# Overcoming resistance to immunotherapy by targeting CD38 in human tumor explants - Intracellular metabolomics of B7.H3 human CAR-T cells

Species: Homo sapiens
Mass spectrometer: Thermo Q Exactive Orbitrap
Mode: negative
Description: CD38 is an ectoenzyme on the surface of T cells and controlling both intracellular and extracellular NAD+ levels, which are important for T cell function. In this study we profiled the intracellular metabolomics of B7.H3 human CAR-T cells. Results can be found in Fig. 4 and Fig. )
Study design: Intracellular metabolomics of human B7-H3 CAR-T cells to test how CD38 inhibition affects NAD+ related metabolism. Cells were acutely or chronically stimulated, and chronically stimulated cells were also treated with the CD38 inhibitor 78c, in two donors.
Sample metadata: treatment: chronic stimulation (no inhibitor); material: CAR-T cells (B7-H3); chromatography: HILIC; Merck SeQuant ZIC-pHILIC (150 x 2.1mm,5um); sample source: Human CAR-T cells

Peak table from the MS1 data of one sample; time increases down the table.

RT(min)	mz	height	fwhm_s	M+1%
2.14	189.067	7.9e5	8	-
2.14	285.062	2.9e5	7	-
2.14	289.046	2.8e5	10	-
2.14	209.009	2.3e5	9	-
2.14	170.028	2.1e5	10	-
2.16	210.078	1.9e6	6	-
2.16	158.036	1.8e6	5	-
2.16	212.094	1.8e6	6	-
2.16	185.083	1.8e6	5	-
2.16	162.031	1.7e6	6	-
2.16	176.083	1.7e6	5	-
2.16	160.063	1.7e6	6	-
2.16	192.078	1.6e6	5	-
2.16	154.947	1.6e6	5	-
2.16	196.063	1.6e6	5	-
2.16	181.062	1.6e6	7	-
2.16	211.073	1.5e6	5	-
2.16	113.036	1.5e6	7	-
2.16	185.047	1.5e6	5	-
2.16	183.067	1.5e6	6	-
2.16	226.073	1.5e6	7	-
2.16	231.089	1.5e6	3	-
2.16	182.047	1.4e6	5	-
2.16	245.104	1.4e6	8	10
2.16	215.094	1.4e6	5	-
2.16	242.105	1.4e6	5	-
2.16	153.029	1.4e6	13	-
2.16	223.074	1.3e6	5	-
2.16	135.031	1.3e6	8	-
2.16	240.089	1.3e6	6	-
2.16	237.088	1.3e6	10	-
2.16	213.078	1.3e6	6	-
2.16	155.036	1.2e6	5	-
2.16	110.025	1.2e6	5	-
2.16	204.078	1.2e6	5	-
2.16	268.095	1.1e6	5	-
2.16	229.073	1.1e6	5	-
2.16	167.057	1.0e6	6	-
2.16	144.020	1.0e6	5	-
2.16	111.056	9.7e5	5	-
